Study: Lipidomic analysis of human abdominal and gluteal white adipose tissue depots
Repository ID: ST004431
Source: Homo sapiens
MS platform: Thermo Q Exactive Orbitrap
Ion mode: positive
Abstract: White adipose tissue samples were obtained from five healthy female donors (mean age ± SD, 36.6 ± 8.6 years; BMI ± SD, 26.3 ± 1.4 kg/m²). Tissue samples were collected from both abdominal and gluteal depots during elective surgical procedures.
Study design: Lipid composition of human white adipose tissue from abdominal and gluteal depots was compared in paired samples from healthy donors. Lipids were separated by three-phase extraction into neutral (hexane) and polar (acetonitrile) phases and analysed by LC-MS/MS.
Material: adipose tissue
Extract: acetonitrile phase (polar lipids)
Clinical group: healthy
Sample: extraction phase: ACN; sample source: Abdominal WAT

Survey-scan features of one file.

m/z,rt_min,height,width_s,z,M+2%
464.8955,20.05,7.5e4,794,-,-
541.4516,20.05,6.2e4,249,-,-
271.1893,20.05,5.4e4,32,-,-
360.1508,20.05,4.1e4,24,-,-
927.7424,20.10,1.0e5,11,-,-
427.2462,20.10,5.5e4,59,-,-
761.5892,20.10,5.3e4,32,-,-
424.8982,20.10,5.1e4,13,-,-
298.2462,20.10,4.7e4,32,-,-
258.1366,20.10,4.6e4,21,-,-
834.7560,20.14,4.6e5,40,1,-
839.7120,20.14,3.6e5,37,1,19
886.7880,20.14,1.2e5,16,1,-
891.7425,20.14,1.2e5,13,-,-
855.6862,20.14,6.9e4,27,-,-
504.8614,20.14,5.8e4,21,-,-
575.1261,20.14,4.8e4,46,-,-
670.5631,20.14,4.6e4,30,-,-
363.1720,20.14,4.5e4,19,-,-
315.1789,20.14,4.2e4,29,-,-
582.8636,20.19,6.1e4,360,-,-
829.6698,20.23,7.6e4,24,-,-
650.8511,20.23,4.4e4,24,-,-
860.7719,20.28,3.6e5,19,1,-
865.7267,20.28,2.9e5,19,1,-
553.4606,20.28,7.1e4,37,-,-
615.4575,20.28,6.6e4,27,-,-
752.7916,20.28,5.1e4,21,-,-
737.5560,20.32,4.5e5,16,1,-
813.6951,20.32,4.4e5,48,1,-
732.6010,20.32,2.1e5,16,1,-
372.1670,20.32,5.8e4,297,-,-
601.4726,20.32,4.6e4,19,-,-
481.2851,20.32,4.5e4,21,-,-
407.2830,20.36,4.8e4,51,-,-
833.2428,20.36,4.7e4,19,-,-
924.8033,20.41,2.3e5,19,1,-
929.7585,20.41,2.2e5,19,1,-
714.4704,20.41,8.9e4,94,-,-
561.1108,20.41,7.5e4,715,-,-
